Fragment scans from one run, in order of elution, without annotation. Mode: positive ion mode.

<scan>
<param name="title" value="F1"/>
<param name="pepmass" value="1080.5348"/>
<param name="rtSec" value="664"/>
<mz>146.978 603.540 625.513 626.514 749.506 750.513 751.528 808.415 808.582 809.399 809.457 809.584 810.590 876.567</mz>
<height>12 4 8 5 18 9 4 5 100 3 5 46 17 7</height>
</scan>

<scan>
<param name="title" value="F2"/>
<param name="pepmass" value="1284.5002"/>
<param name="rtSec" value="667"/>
<mz>430.889 749.509 750.484 780.562 782.570 783.462 808.586 809.527 809.591 810.596 876.582 877.501 877.578 1149.535</mz>
<height>7 19 9 7 26 6 100 17 46 17 17 6 12 7</height>
</scan>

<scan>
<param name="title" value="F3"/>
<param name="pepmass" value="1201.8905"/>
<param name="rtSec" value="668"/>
<mz>146.981 226.948 625.512 626.468 749.507 750.508 751.510 780.544 782.570 808.454 808.587 809.499 809.577 810.588</mz>
<height>15 7 12 5 22 9 5 5 14 11 100 13 58 9</height>
</scan>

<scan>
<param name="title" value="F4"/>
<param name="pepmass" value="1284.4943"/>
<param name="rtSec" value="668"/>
<mz>625.473 749.495 782.557 783.563 808.472 808.576 809.498 809.552 809.598 810.573 876.539 876.596 877.531 878.551</mz>
<height>7 7 6 10 11 100 6 28 56 11 8 11 11 6</height>
</scan>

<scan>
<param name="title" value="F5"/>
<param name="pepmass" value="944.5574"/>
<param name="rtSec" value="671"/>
<mz>146.981 226.953 603.536 604.528 625.518 626.521 749.510 750.514 751.521 808.402 808.580 809.441 809.589 810.590</mz>
<height>46 3 9 7 31 13 41 19 5 4 100 4 53 15</height>
</scan>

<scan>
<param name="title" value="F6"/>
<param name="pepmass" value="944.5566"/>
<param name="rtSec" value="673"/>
<mz>146.981 164.993 603.531 604.532 625.517 626.513 627.517 749.347 749.508 750.519 751.513 808.579 809.585 810.586</mz>
<height>33 4 14 4 42 17 3 3 50 20 7 100 45 11</height>
</scan>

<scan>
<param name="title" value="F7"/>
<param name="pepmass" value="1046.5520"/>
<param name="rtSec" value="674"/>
<mz>226.909 226.954 270.980 749.465 749.516 782.520 782.572 808.474 808.589 809.586 810.599 876.573 877.579 878.555</mz>
<height>8 10 8 11 13 7 11 19 100 48 17 24 16 8</height>
</scan>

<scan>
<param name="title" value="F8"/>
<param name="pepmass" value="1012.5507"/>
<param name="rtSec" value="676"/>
<mz>146.980 603.534 625.519 626.517 749.512 750.521 751.526 808.406 808.452 808.586 809.588 810.593 811.607 876.582</mz>
<height>25 5 19 8 28 12 4 4 5 100 49 14 4 6</height>
</scan>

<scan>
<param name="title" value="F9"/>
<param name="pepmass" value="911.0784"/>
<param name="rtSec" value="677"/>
<mz>226.944 362.924 430.897 434.018 749.519 782.566 808.446 808.583 809.586 810.525 810.608 876.584 907.695 907.737</mz>
<height>12 13 8 9 13 9 12 100 70 9 7 12 7 8</height>
</scan>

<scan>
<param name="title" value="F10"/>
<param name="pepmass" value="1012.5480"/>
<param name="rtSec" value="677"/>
<mz>146.983 603.539 625.517 626.524 749.397 749.505 750.425 750.512 751.510 808.579 809.477 809.588 810.597 876.568</mz>
<height>22 4 18 11 4 28 4 15 4 100 7 50 15 5</height>
</scan>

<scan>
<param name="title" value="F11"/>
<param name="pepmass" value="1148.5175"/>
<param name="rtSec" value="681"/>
<mz>226.954 749.533 782.570 808.585 809.498 809.584 810.592 876.574 877.486 877.522 877.580 878.576 944.579 945.559</mz>
<height>4 6 6 100 8 54 17 26 4 8 14 10 8 5</height>
</scan>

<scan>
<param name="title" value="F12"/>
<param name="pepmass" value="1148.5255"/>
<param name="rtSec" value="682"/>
<mz>808.452 808.581 809.512 809.592 810.500 810.588 876.474 876.567 877.581 878.588 944.574 945.576 1012.573 1080.547</mz>
<height>12 100 9 45 5 18 6 39 20 5 6 6 5 7</height>
</scan>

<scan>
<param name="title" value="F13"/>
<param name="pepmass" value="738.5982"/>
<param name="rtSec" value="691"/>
<mz>184.054 184.071 367.186 603.540 670.452 670.606 671.401 671.442 671.486 671.615 672.622 673.529 673.606 735.520</mz>
<height>3 6 4 3 6 100 6 3 6 44 11 3 3 3</height>
</scan>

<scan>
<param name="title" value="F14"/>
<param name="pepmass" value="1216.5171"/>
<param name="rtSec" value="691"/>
<mz>226.954 294.931 362.936 808.582 809.499 809.586 810.561 876.565 877.567 878.571 878.630 944.558 945.547 1081.525</mz>
<height>17 10 11 100 17 56 18 30 17 12 9 20 12 9</height>
</scan>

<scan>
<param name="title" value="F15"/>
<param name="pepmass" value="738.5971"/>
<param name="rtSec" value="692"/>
<mz>146.986 184.065 200.951 226.949 328.108 358.289 467.354 575.503 670.458 670.602 671.515 671.615 672.558</mz>
<height>4 7 5 11 4 4 5 6 7 100 12 41 7</height>
</scan>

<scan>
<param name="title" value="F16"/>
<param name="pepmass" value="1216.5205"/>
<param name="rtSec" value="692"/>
<mz>362.924 430.916 498.902 749.503 782.571 808.583 809.447 809.572 810.607 876.554 877.553 878.576 944.517 944.575</mz>
<height>10 16 10 13 13 100 9 35 11 30 13 8 9 10</height>
</scan>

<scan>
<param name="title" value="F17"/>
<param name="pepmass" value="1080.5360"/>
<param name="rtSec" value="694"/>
<mz>146.982 226.953 294.942 625.526 749.509 750.440 750.520 808.584 809.430 809.586 810.597 876.483 876.593 877.587</mz>
<height>7 13 3 9 19 3 9 100 5 57 11 3 6 3</height>
</scan>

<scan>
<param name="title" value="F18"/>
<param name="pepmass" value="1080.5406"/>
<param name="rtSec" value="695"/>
<mz>146.983 226.951 603.544 625.466 625.521 626.529 749.450 749.515 750.515 808.417 808.587 809.594 810.592 876.562</mz>
<height>16 15 6 6 10 6 9 22 10 8 100 55 15 9</height>
</scan>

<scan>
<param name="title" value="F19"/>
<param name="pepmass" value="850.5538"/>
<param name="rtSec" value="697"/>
<mz>146.981 158.967 164.992 226.952 599.428 599.506 600.502 723.500 724.466 724.518 780.543 782.487 782.564 783.567</mz>
<height>100 19 17 40 14 46 25 55 19 14 19 16 80 44</height>
</scan>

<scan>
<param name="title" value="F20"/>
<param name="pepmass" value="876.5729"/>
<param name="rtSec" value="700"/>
<mz>146.982 164.991 603.536 604.528 625.426 625.517 626.519 749.511 750.516 751.519 808.408 808.584 809.595 810.595</mz>
<height>76 6 20 9 7 56 23 46 27 9 5 100 40 11</height>
</scan>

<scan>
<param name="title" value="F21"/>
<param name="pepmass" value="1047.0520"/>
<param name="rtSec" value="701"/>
<mz>226.955 228.955 294.944 362.922 747.518 749.493 808.402 808.587 809.540 809.596 810.539 810.590 876.568 877.559</mz>
<height>9 7 7 9 7 7 12 100 26 44 11 16 19 9</height>
</scan>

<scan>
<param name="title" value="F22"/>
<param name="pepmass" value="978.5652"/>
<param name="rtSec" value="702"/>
<mz>226.955 498.894 625.503 634.874 749.503 808.456 808.510 808.581 809.496 809.578 810.600 876.525 876.588 877.567</mz>
<height>16 9 11 11 11 13 17 100 18 42 11 10 12 12</height>
</scan>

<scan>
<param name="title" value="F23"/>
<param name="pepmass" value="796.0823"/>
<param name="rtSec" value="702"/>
<mz>146.982 184.073 185.053 226.937 600.507 625.541 723.488 749.503 750.530 780.559 782.479 782.572 783.572 786.596</mz>
<height>52 100 10 11 8 9 8 23 9 9 9 28 9 23</height>
</scan>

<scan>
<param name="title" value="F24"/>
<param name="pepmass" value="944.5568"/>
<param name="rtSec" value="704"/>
<mz>146.982 164.993 226.952 603.528 604.525 625.517 626.523 749.507 750.513 751.516 808.579 809.432 809.586 810.591</mz>
<height>48 5 4 20 9 49 18 39 21 6 100 5 60 14</height>
</scan>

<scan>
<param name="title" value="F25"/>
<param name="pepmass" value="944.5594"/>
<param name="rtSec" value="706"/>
<mz>146.982 603.526 604.544 625.515 626.524 749.508 750.514 751.516 808.407 808.583 809.585 810.483 810.545 810.587</mz>
<height>41 10 6 36 11 34 21 6 5 100 56 4 9 11</height>
</scan>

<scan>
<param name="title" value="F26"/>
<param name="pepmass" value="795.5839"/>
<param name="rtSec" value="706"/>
<mz>146.977 184.072 270.982 599.501 603.542 625.517 723.495 749.514 750.505 780.562 782.504 782.576 783.573 786.559</mz>
<height>20 100 12 12 13 11 16 15 11 11 13 29 25 15</height>
</scan>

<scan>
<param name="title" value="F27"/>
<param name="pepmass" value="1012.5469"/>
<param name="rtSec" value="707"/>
<mz>146.981 226.953 603.542 625.515 626.519 749.510 750.514 808.400 808.586 809.445 809.590 810.604 876.576 877.581</mz>
<height>18 4 5 18 6 30 16 6 100 4 49 10 7 4</height>
</scan>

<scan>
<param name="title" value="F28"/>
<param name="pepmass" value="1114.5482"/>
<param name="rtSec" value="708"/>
<mz>226.949 270.975 362.930 430.911 749.507 782.552 782.590 808.460 808.582 809.583 810.575 876.411 876.571 877.579</mz>
<height>10 8 7 20 14 7 9 8 100 26 12 9 28 11</height>
</scan>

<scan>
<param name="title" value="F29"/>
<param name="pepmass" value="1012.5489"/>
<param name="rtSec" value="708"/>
<mz>146.982 226.947 603.534 625.511 626.521 749.510 750.521 808.399 808.585 809.484 809.591 810.593 811.598 876.581</mz>
<height>37 6 9 23 12 35 14 5 100 6 45 18 4 5</height>
</scan>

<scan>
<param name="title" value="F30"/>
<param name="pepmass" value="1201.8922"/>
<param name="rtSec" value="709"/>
<mz>430.904 625.517 749.498 780.545 782.568 800.615 808.427 808.586 809.596 810.595 851.574 876.508 876.575 877.561</mz>
<height>7 6 11 10 15 7 8 100 57 16 6 9 10 7</height>
</scan>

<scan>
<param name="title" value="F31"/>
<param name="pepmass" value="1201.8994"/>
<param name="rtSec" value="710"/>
<mz>498.908 749.505 750.553 782.580 783.571 808.589 808.678 809.582 810.528 810.606 850.515 876.575 877.530 877.578</mz>
<height>4 14 6 9 12 100 4 36 5 22 5 16 6 6</height>
</scan>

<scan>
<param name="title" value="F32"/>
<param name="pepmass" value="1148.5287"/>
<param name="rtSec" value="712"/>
<mz>146.983 625.466 625.516 626.513 749.511 750.511 751.530 808.420 808.590 809.583 810.525 810.597 876.578 877.572</mz>
<height>15 4 4 5 15 6 5 6 100 68 6 17 17 9</height>
</scan>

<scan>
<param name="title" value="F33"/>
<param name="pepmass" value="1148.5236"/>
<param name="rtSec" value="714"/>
<mz>146.985 625.531 749.500 750.513 782.548 808.398 808.589 809.429 809.592 810.521 810.577 811.591 876.578 877.570</mz>
<height>12 6 13 6 6 6 100 5 61 6 12 6 12 5</height>
</scan>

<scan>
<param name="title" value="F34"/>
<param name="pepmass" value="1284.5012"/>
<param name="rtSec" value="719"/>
<mz>782.570 783.580 808.432 808.468 808.583 809.459 809.531 809.583 810.545 810.604 876.568 877.517 877.578 945.509</mz>
<height>9 10 9 10 100 8 15 38 9 10 30 7 30 7</height>
</scan>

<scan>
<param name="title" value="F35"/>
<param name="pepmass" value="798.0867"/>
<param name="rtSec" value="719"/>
<mz>135.002 146.979 184.071 226.955 625.515 626.507 723.470 749.497 750.491 780.527 782.562 783.572 786.601 787.594</mz>
<height>8 33 100 12 17 8 8 11 8 7 15 9 13 11</height>
</scan>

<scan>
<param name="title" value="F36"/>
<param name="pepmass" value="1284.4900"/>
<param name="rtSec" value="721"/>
<mz>270.978 749.488 782.583 783.575 808.404 808.582 809.594 810.572 810.608 876.470 876.565 877.556 878.566 945.509</mz>
<height>6 10 8 6 10 100 62 9 9 7 20 16 7 5</height>
</scan>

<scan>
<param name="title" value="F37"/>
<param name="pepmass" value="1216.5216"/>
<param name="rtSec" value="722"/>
<mz>806.551 808.385 808.425 808.587 809.590 810.586 811.582 876.571 877.470 877.573 944.472 944.557 946.572 1080.523</mz>
<height>6 7 5 100 50 7 8 28 5 22 8 9 9 6</height>
</scan>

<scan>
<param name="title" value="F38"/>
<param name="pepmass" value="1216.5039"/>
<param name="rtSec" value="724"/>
<mz>749.513 782.578 808.343 808.585 809.476 809.591 810.500 810.583 876.483 876.577 877.567 878.515 944.550 945.570</mz>
<height>13 10 6 100 5 45 6 14 7 26 17 5 16 7</height>
</scan>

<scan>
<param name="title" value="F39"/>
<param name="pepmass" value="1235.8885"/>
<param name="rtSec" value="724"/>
<mz>430.910 749.511 782.525 782.569 783.547 808.385 808.474 808.580 809.590 810.592 876.578 877.575 893.579 945.552</mz>
<height>8 7 6 8 6 9 12 100 45 6 13 15 6 6</height>
</scan>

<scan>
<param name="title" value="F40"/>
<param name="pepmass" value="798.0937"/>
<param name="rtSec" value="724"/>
<mz>146.982 184.073 185.078 597.488 625.505 626.519 723.511 749.499 782.556 783.550 783.582 786.574 786.619 795.529</mz>
<height>24 100 8 5 10 7 8 14 19 7 7 9 13 6</height>
</scan>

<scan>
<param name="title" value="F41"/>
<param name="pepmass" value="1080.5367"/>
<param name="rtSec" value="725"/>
<mz>146.983 625.497 625.528 626.507 749.517 750.513 751.518 808.583 809.484 809.595 810.529 810.593 876.571 944.568</mz>
<height>9 8 7 4 21 10 4 100 6 51 4 12 7 3</height>
</scan>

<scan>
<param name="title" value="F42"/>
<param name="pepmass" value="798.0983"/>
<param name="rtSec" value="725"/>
<mz>146.983 184.072 185.072 599.507 625.508 723.452 723.497 723.520 749.514 782.570 783.577 786.601 787.565 787.613</mz>
<height>29 100 10 7 17 6 5 6 16 23 11 12 7 6</height>
</scan>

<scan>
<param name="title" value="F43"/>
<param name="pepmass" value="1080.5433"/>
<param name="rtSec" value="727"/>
<mz>146.981 603.533 625.523 626.543 749.399 749.503 750.510 750.535 808.581 809.446 809.589 810.519 810.577 876.573</mz>
<height>9 5 8 4 4 22 9 10 100 4 49 6 7 7</height>
</scan>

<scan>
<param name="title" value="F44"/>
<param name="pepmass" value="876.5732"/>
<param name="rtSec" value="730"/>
<mz>146.982 164.989 603.538 604.537 625.518 626.524 627.522 749.513 750.514 751.512 808.450 808.585 809.588 810.600</mz>
<height>63 5 15 7 46 20 5 53 25 7 9 100 46 14</height>
</scan>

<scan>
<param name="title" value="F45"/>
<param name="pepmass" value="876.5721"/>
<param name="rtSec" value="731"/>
<mz>146.982 164.994 603.536 604.539 625.519 626.525 627.524 749.509 750.512 751.512 808.385 808.583 809.586 810.587</mz>
<height>67 5 22 8 54 23 5 50 21 5 4 100 43 16</height>
</scan>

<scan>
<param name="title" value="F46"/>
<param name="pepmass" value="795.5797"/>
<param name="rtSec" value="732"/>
<mz>146.981 184.073 222.015 599.500 625.519 626.516 723.489 749.514 750.513 780.555 781.570 782.564 783.571 786.599</mz>
<height>52 100 15 13 28 9 16 28 14 12 7 45 19 17</height>
</scan>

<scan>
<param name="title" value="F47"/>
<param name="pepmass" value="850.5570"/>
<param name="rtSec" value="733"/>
<mz>146.981 226.953 577.519 597.478 599.501 600.508 721.481 723.493 724.506 780.526 780.558 781.563 782.564 783.571</mz>
<height>100 30 28 13 48 16 15 38 25 17 21 17 84 46</height>
</scan>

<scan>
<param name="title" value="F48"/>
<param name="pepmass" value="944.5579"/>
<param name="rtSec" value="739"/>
<mz>146.980 184.075 226.949 603.544 625.444 625.521 626.485 626.523 749.508 750.495 808.587 809.588 810.563 810.606</mz>
<height>41 16 14 17 11 38 10 33 54 20 100 56 12 14</height>
</scan>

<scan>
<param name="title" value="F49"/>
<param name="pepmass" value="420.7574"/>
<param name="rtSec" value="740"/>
<mz>124.999 163.014 181.024 184.069 189.005 225.032 333.149 334.167 335.162 336.171 337.158 351.161 353.180 355.193</mz>
<height>9 34 11 30 17 10 21 20 100 28 17 11 24 10</height>
</scan>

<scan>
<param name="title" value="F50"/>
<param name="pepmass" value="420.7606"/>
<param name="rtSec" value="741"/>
<mz>125.001 163.014 174.990 181.027 184.074 189.003 239.052 255.064 333.144 334.163 335.163 336.164 337.167 353.175</mz>
<height>8 24 10 14 19 17 9 11 17 15 100 18 10 17</height>
</scan>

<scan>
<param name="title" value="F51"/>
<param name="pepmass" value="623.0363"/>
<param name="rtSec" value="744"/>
<mz>184.072 289.946 291.940 331.952 393.971 413.976 415.975 455.983 475.986 477.988 540.007 541.006 558.017 623.036</mz>
<height>7 9 8 12 21 10 14 19 23 39 100 11 28 94</height>
</scan>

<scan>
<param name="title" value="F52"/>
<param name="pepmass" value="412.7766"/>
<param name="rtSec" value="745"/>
<mz>125.002 163.017 181.025 184.071 319.196 320.203 337.111 337.205 338.208 339.220 355.220 356.223 359.246 360.219</mz>
<height>4 21 3 5 21 4 6 100 17 4 10 3 5 5</height>
</scan>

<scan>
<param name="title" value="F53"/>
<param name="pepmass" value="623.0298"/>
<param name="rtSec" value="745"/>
<mz>289.939 331.952 351.955 393.969 413.971 415.971 455.986 457.983 475.989 477.985 540.004 541.007 558.015 623.030</mz>
<height>8 12 11 26 17 20 21 11 27 37 87 13 42 100</height>
</scan>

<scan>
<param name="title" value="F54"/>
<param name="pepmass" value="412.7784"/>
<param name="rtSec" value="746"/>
<mz>124.999 163.013 181.023 184.075 216.982 319.194 337.112 337.204 338.202 339.206 341.238 355.215 359.247 360.243</mz>
<height>5 11 3 8 3 22 3 100 20 3 5 9 9 4</height>
</scan>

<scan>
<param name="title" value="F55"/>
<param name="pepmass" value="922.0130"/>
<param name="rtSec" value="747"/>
<mz>159.030 184.076 225.159 226.955 301.141 302.148 313.276 324.991 337.278 466.810 593.887 789.957 790.985 922.008</mz>
<height>4 8 5 9 49 17 5 5 5 5 5 5 5 100</height>
</scan>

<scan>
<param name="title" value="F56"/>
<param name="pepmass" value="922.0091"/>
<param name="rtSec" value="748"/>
<mz>184.075 245.081 282.251 301.082 301.142 302.147 337.271 644.015 907.972 922.018</mz>
<height>16 5 3 6 62 7 5 5 4 100</height>
</scan>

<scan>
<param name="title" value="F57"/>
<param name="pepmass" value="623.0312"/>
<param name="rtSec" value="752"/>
<mz>289.949 331.955 351.957 393.970 413.976 415.972 455.986 457.986 475.994 477.988 540.004 541.008 558.014 623.033</mz>
<height>8 13 8 24 13 15 16 7 22 41 99 11 32 100</height>
</scan>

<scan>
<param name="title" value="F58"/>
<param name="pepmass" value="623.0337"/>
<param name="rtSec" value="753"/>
<mz>287.944 289.944 331.955 351.961 393.970 413.976 415.967 455.984 475.990 477.987 540.006 541.006 558.017 623.032</mz>
<height>6 5 13 8 16 13 9 17 19 34 100 12 30 81</height>
</scan>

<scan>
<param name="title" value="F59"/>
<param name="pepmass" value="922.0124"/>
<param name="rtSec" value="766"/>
<mz>223.106 301.087 301.138 302.061 302.141 331.008 621.988 644.011 784.537 922.016</mz>
<height>2 6 81 2 16 2 2 5 2 100</height>
</scan>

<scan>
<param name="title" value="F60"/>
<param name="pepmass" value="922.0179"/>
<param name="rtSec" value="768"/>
<mz>301.038 301.137 302.103 302.143 303.134 531.776 623.036 644.002 922.014</mz>
<height>3 81 5 24 4 2 2 7 100</height>
</scan>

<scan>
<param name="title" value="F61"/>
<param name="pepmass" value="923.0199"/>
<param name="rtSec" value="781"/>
<mz>301.077 301.140 302.141 514.066 622.022 643.780 644.019 735.872 923.018</mz>
<height>10 100 16 3 3 3 10 3 49</height>
</scan>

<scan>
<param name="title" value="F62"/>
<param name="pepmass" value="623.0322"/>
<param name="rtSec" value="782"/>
<mz>289.942 331.953 351.960 393.969 413.976 415.971 455.990 457.980 475.992 477.990 540.006 541.008 558.016 623.032</mz>
<height>8 12 8 22 16 13 18 7 21 40 100 10 34 85</height>
</scan>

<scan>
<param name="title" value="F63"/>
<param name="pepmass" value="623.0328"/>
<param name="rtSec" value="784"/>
<mz>289.943 331.956 351.956 393.968 413.977 415.973 455.988 457.982 475.995 477.988 540.007 541.007 558.016 623.032</mz>
<height>9 11 9 25 18 16 21 8 24 36 100 11 34 95</height>
</scan>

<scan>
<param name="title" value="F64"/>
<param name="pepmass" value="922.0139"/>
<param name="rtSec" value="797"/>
<mz>173.074 254.959 301.081 301.137 302.146 304.892 565.909 607.599 622.026 643.981 677.988 789.911 789.977 922.016</mz>
<height>1 1 1 15 2 1 1 1 1 1 3 1 2 100</height>
</scan>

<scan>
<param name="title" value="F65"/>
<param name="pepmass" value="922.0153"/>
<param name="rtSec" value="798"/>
<mz>301.100 301.141 302.115 302.143 303.146 566.955 622.000 644.010 677.989 789.912 790.000 922.017</mz>
<height>3 20 1 2 1 1 2 2 2 1 3 100</height>
</scan>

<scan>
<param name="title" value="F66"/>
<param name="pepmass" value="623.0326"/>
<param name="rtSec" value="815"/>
<mz>289.942 331.953 351.959 393.970 413.975 415.972 455.990 457.986 475.992 477.988 540.005 541.009 558.017 623.031</mz>
<height>6 10 9 23 14 15 19 6 23 38 100 10 34 85</height>
</scan>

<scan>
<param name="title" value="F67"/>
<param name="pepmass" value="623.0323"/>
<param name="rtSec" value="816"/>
<mz>289.942 331.954 351.957 393.970 413.976 415.973 455.988 457.982 475.993 477.990 540.007 541.008 558.017 623.032</mz>
<height>7 12 9 26 14 17 21 7 25 44 100 13 38 97</height>
</scan>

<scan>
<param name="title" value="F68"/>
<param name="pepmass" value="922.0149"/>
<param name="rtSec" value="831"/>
<mz>301.141 302.133 303.146 343.199 356.986 433.935 545.970 565.936 677.978 678.987 789.933 790.003 922.015</mz>
<height>10 2 1 1 1 1 1 1 3 1 1 3 100</height>
</scan>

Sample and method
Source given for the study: animalia
MS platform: maXis
Preparation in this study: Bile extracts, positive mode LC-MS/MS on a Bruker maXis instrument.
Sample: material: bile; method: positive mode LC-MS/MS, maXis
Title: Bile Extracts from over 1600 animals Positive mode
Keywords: Bile Acids, Animals, Bile Salts
Repository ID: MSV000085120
